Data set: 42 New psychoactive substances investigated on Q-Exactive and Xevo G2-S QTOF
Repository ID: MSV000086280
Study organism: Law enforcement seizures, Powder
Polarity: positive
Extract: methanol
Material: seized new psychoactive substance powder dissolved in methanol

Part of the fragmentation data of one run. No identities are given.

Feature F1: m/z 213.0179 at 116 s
MZ: [71.0501, 81.0709, 83.0866, 84.9603, 88.0772, 88.9531, 89.0609, 92.1186, 95.0876, 99.0453, 102.9719, 106.9645, 111.0451, 125.9862, 129.9805, 141.0031, 143.9967, 147.9814, 147.9916, 195.1246, 195.1407]
I: [3, 3, 4, 100, 31, 60, 4, 6, 3, 3, 15, 12, 3, 22, 11, 3, 42, 3, 17, 5, 4]

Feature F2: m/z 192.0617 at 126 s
MZ: [59.0505, 68.9836, 82.0153, 86.9943, 87.9947, 88.9917, 100.0248, 101.0266, 102.0234, 105.0049, 110.0104, 111.0114, 112.0073, 118.0354, 123.0152, 124.9605, 128.0194, 129.0223, 130.0185, 146.0298, 147.0331, 148.0288, 151.0366, 166.9813, 169.0419]
I: [7, 5, 8, 9, 1, 1, 23, 2, 3, 10, 11, 2, 1, 7, 1, 1, 100, 15, 12, 20, 4, 2, 5, 4, 2]

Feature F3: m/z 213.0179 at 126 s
MZ: [81.0711, 84.9604, 88.0772, 88.9532, 89.0612, 99.0451, 102.9719, 106.9645, 125.9868, 129.9804, 132.9048, 133.0873, 135.1184, 141.0017, 143.9867, 143.9987, 147.9900, 195.1249]
I: [4, 100, 32, 72, 5, 4, 17, 13, 22, 4, 3, 4, 3, 7, 7, 46, 24, 5]

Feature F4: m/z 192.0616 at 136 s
MZ: [59.0500, 68.9836, 82.0144, 86.9943, 100.0248, 101.0266, 102.0232, 105.0037, 110.0090, 111.0108, 112.0078, 118.0355, 128.0194, 129.0221, 130.0168, 146.0298, 147.0329, 148.0292, 151.0362, 166.9811, 169.0431]
I: [7, 3, 5, 6, 15, 2, 2, 7, 12, 1, 2, 5, 100, 16, 12, 23, 3, 3, 4, 4, 2]

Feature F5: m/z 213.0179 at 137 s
MZ: [84.9604, 86.9567, 88.0763, 88.9533, 89.0614, 95.0867, 102.9717, 104.9383, 106.9646, 108.1179, 125.9880, 129.9812, 141.0017, 143.9969, 147.9897]
I: [100, 3, 23, 61, 3, 4, 11, 2, 6, 3, 17, 14, 4, 37, 19]

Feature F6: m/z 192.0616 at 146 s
MZ: [59.0499, 68.9837, 82.0145, 86.9942, 100.0248, 101.0269, 102.0232, 105.0036, 110.0090, 111.0109, 112.0077, 118.0366, 128.0194, 129.0221, 130.0184, 146.0298, 147.0331, 148.0291, 151.0361, 166.9815, 169.0428]
I: [7, 3, 5, 7, 13, 2, 2, 7, 12, 1, 2, 5, 100, 17, 11, 22, 3, 2, 5, 5, 2]

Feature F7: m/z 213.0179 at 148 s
MZ: [51.0375, 65.9190, 71.0505, 81.0711, 83.0865, 84.9604, 88.0765, 88.9532, 95.0867, 102.9717, 106.9646, 109.1011, 125.9882, 129.9806, 132.9041, 141.0017, 143.9987, 147.9918, 158.0287]
I: [3, 3, 4, 4, 3, 100, 25, 82, 4, 22, 16, 3, 15, 7, 4, 4, 43, 16, 6]

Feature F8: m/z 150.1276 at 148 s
MZ: [59.0504, 68.9836, 73.0658, 82.0144, 86.9943, 87.0452, 88.0404, 89.0603, 100.0248, 101.0260, 105.0036, 106.0052, 107.0868, 110.0093, 118.0351, 121.0298, 123.0155, 126.9766, 128.0194, 129.0223, 134.0599, 134.0977, 146.0298, 147.0318, 150.1277]
I: [1, 6, 2, 10, 15, 2, 2, 46, 43, 2, 25, 2, 1, 10, 16, 2, 6, 1, 100, 10, 10, 1, 24, 2, 42]

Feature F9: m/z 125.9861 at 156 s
MZ: [58.0665, 81.0705, 83.0617, 84.9605, 99.8685, 102.9715, 107.0709, 109.0657, 124.0405, 124.0779, 124.0871]
I: [4, 22, 4, 41, 3, 5, 3, 4, 6, 17, 100]

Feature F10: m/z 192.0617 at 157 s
MZ: [59.0500, 68.9836, 82.0144, 86.9943, 100.0249, 101.0268, 102.0235, 105.0037, 110.0104, 111.0113, 118.0353, 128.0194, 129.0222, 130.0185, 146.0298, 147.0332, 148.0293, 151.0357, 166.9814, 169.0423]
I: [7, 3, 6, 9, 15, 2, 2, 8, 13, 2, 5, 100, 14, 11, 25, 4, 3, 5, 4, 2]

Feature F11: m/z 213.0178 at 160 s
MZ: [67.0552, 81.0714, 84.9604, 88.0762, 88.9532, 93.0713, 95.0867, 102.9715, 106.9649, 120.9817, 124.9746, 125.9880, 129.9797, 143.9970, 147.9915, 166.0020]
I: [3, 4, 100, 26, 66, 4, 5, 14, 14, 3, 4, 19, 8, 30, 17, 3]

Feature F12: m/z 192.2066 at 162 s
MZ: [56.0503, 58.0660, 59.0500, 91.0548, 115.0542, 117.0701, 118.0733, 119.0855, 133.0888, 134.0964, 135.1000, 174.1277]
I: [2, 3, 2, 6, 3, 19, 2, 2, 5, 100, 10, 4]

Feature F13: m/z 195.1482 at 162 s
MZ: [58.0660, 91.0547, 92.0579, 116.0578, 117.0701, 118.0734, 134.0967, 135.0998, 136.1033, 175.1310, 193.1133, 193.1416, 193.1781, 195.1472]
I: [1, 1, 2, 1, 3, 9, 14, 38, 4, 2, 1, 100, 1, 1]

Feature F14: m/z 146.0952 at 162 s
MZ: [62.9299, 64.9280, 80.9412, 84.9612, 103.9572, 105.9554, 121.9663, 122.9711, 123.9645, 124.9786, 129.0706, 146.0980]
I: [19, 10, 2, 5, 7, 5, 100, 3, 67, 4, 1, 2]

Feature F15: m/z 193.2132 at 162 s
MZ: [56.0506, 58.0664, 59.0504, 91.0547, 115.0543, 117.0701, 118.0746, 119.0868, 133.0885, 134.0965, 135.1000, 174.1302]
I: [1, 4, 2, 7, 4, 21, 3, 3, 5, 100, 11, 4]

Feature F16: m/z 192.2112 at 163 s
MZ: [56.0508, 58.0665, 59.0504, 91.0547, 115.0560, 117.0701, 118.0744, 119.0869, 133.0888, 134.0964, 135.1001, 174.1276]
I: [3, 4, 2, 6, 3, 19, 1, 2, 5, 100, 11, 5]

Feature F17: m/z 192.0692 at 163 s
MZ: [56.0506, 58.0664, 59.0503, 91.0557, 115.0557, 117.0700, 118.0742, 119.0871, 133.0887, 134.0964, 135.0999, 157.1026, 174.1301]
I: [1, 3, 1, 7, 3, 22, 1, 3, 6, 100, 10, 1, 4]

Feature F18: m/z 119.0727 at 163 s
MZ: [58.0663, 71.0902, 72.0454, 91.0548, 92.0589, 100.1137, 115.0544, 116.0586, 117.0701, 119.0733]
I: [1, 1, 1, 69, 6, 1, 13, 2, 100, 25]

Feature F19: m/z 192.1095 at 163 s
MZ: [56.0507, 58.0664, 59.0503, 91.0548, 115.0558, 117.0700, 118.0738, 119.0867, 133.0892, 134.0964, 135.0998, 174.1274]
I: [1, 3, 2, 8, 3, 22, 1, 1, 5, 100, 10, 5]

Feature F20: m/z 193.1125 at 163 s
MZ: [58.0665, 59.0505, 91.0557, 115.0558, 117.0701, 118.0745, 119.0871, 133.0901, 134.0965, 135.0998, 174.1304]
I: [4, 2, 8, 5, 25, 2, 2, 5, 100, 12, 5]

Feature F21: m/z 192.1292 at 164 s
MZ: [58.0664, 59.0503, 91.0558, 115.0560, 117.0701, 118.0744, 119.0868, 133.0887, 134.0965, 135.1016, 174.1306]
I: [3, 1, 6, 4, 23, 1, 2, 6, 100, 10, 5]

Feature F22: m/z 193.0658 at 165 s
MZ: [56.0508, 58.0663, 59.0502, 91.0548, 115.0554, 117.0700, 118.0743, 133.0895, 134.0965, 135.0998, 174.1295]
I: [1, 2, 2, 9, 4, 20, 3, 4, 100, 14, 1]

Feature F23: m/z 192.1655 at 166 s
MZ: [58.0665, 59.0504, 91.0556, 115.0560, 117.0701, 118.0752, 128.0208, 133.0902, 134.0965, 135.0999, 174.1293]
I: [2, 2, 5, 1, 17, 1, 2, 5, 100, 10, 3]

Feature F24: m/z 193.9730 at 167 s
MZ: [59.0504, 91.0556, 117.0702, 128.0209, 130.0176, 133.0897, 134.0965, 135.0998, 192.1133, 192.1382]
I: [1, 2, 10, 4, 1, 3, 47, 9, 4, 100]

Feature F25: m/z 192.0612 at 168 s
MZ: [56.0507, 58.0663, 59.0505, 91.0558, 100.0258, 110.0102, 115.0557, 117.0702, 119.0869, 128.0194, 130.0180, 133.0890, 134.0965, 135.1001, 146.0316, 174.1303]
I: [1, 1, 3, 6, 2, 3, 1, 20, 2, 14, 2, 6, 100, 11, 2, 5]

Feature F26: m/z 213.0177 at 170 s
MZ: [71.0504, 84.9603, 88.0771, 88.9531, 89.0612, 102.9718, 106.9574, 106.9640, 109.1026, 111.8523, 123.1242, 125.9880, 129.9803, 132.0758, 132.9045, 143.9988, 147.9900, 162.0086, 184.8337, 195.1401]
I: [4, 100, 32, 78, 3, 18, 3, 9, 4, 3, 3, 22, 6, 3, 5, 35, 23, 3, 3, 6]

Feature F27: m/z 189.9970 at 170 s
MZ: [56.0503, 58.0660, 59.0500, 68.9829, 82.0143, 86.9933, 91.0547, 100.0247, 105.0038, 110.0088, 115.0542, 117.0701, 118.0350, 119.0858, 122.9618, 124.9598, 128.0193, 133.0890, 134.0964, 146.0297, 149.0235, 151.0356, 164.9832, 166.9813, 174.1276, 189.9967]
I: [1, 3, 3, 2, 4, 4, 5, 7, 4, 8, 1, 18, 3, 3, 3, 3, 65, 5, 100, 14, 3, 2, 10, 14, 4, 1]

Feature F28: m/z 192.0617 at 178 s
MZ: [58.0664, 59.0500, 68.9829, 82.0145, 83.0159, 86.9933, 91.0557, 100.0248, 102.0232, 105.0036, 110.0090, 111.0109, 112.0073, 115.0554, 117.0701, 118.0352, 119.0866, 128.0194, 129.0203, 130.0184, 133.0890, 134.0965, 135.1000, 146.0298, 147.0331, 148.0292, 151.0371, 166.9815, 174.1301]
I: [3, 10, 5, 7, 1, 7, 4, 13, 1, 5, 16, 2, 1, 2, 14, 4, 1, 100, 15, 11, 5, 80, 9, 21, 3, 3, 4, 4, 3]

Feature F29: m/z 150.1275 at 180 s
MZ: [59.0501, 68.9802, 68.9835, 73.0663, 82.0145, 82.0561, 85.1133, 86.9942, 87.0453, 89.0603, 90.0648, 95.0871, 100.0248, 101.0266, 105.0038, 106.0054, 108.8789, 110.0105, 118.0366, 120.1139, 121.0300, 121.8509, 123.0154, 128.0194, 129.0223, 134.0618, 146.0298, 147.0334, 148.1141, 150.1278]
I: [3, 1, 4, 5, 11, 1, 1, 17, 2, 51, 1, 1, 41, 2, 26, 2, 1, 11, 16, 1, 1, 1, 6, 100, 12, 10, 26, 2, 1, 48]

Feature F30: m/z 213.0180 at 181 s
MZ: [69.9343, 83.0871, 84.9603, 87.9565, 88.0772, 88.9532, 89.0611, 102.9721, 106.9647, 109.1023, 110.0453, 120.9828, 124.9757, 125.9878, 129.9809, 143.9969, 147.9915, 177.1290]
I: [3, 4, 100, 3, 19, 73, 3, 15, 17, 3, 3, 3, 3, 17, 6, 31, 13, 3]

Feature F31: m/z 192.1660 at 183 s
MZ: [56.0503, 58.0660, 59.0499, 91.0547, 115.0544, 117.0701, 118.0733, 119.0857, 128.0193, 133.0887, 134.0964, 135.0999, 174.1277, 192.1685]
I: [1, 2, 3, 5, 2, 21, 2, 1, 5, 5, 100, 11, 4, 2]

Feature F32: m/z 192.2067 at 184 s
MZ: [58.0660, 59.0499, 91.0548, 115.0545, 117.0702, 118.0733, 119.0856, 129.0703, 133.0889, 134.0966, 135.1000, 174.1276]
I: [2, 2, 6, 3, 21, 2, 1, 1, 6, 100, 12, 4]

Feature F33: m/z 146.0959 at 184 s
MZ: [62.9299, 64.9281, 80.9413, 84.9605, 103.9573, 105.9555, 121.9664, 122.9699, 123.9646, 124.9692, 124.9787, 131.9632, 144.0826, 146.0982]
I: [20, 11, 2, 3, 7, 4, 100, 3, 68, 2, 4, 2, 1, 2]

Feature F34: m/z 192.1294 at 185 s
MZ: [56.0503, 58.0660, 59.0501, 91.0549, 115.0546, 117.0702, 118.0734, 133.0886, 134.0965, 135.1000, 174.1286]
I: [2, 2, 3, 5, 4, 23, 3, 6, 100, 12, 4]

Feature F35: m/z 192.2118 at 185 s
MZ: [56.0503, 58.0660, 59.0500, 91.0547, 115.0546, 117.0701, 118.0734, 119.0857, 132.0807, 133.0887, 134.0964, 134.1180, 135.1000, 174.1277]
I: [1, 2, 2, 6, 2, 22, 2, 1, 1, 5, 100, 1, 10, 4]

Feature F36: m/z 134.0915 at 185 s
MZ: [56.0508, 91.0556, 115.0560, 117.0702, 118.0750]
I: [7, 4, 12, 100, 11]

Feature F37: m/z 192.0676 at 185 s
MZ: [56.0504, 58.0659, 59.0500, 91.0547, 115.0546, 117.0701, 118.0733, 133.0887, 134.0965, 135.1000, 174.1278]
I: [1, 2, 2, 6, 3, 23, 1, 4, 100, 10, 5]

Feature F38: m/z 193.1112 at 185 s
MZ: [56.0506, 58.0661, 59.0503, 91.0547, 115.0559, 117.0702, 118.0742, 133.0888, 134.0965, 135.1000, 174.1302]
I: [1, 2, 3, 6, 5, 25, 2, 6, 100, 11, 5]

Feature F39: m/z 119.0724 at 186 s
MZ: [72.0456, 72.0820, 91.0548, 92.0585, 115.0546, 116.0587, 117.0701, 119.0734]
I: [1, 1, 33, 2, 14, 1, 100, 16]

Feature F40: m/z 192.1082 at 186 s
MZ: [56.0508, 58.0663, 59.0505, 91.0547, 115.0557, 117.0702, 118.0750, 133.0885, 134.0965, 135.0999, 174.1281]
I: [1, 2, 2, 6, 3, 22, 2, 5, 100, 10, 4]
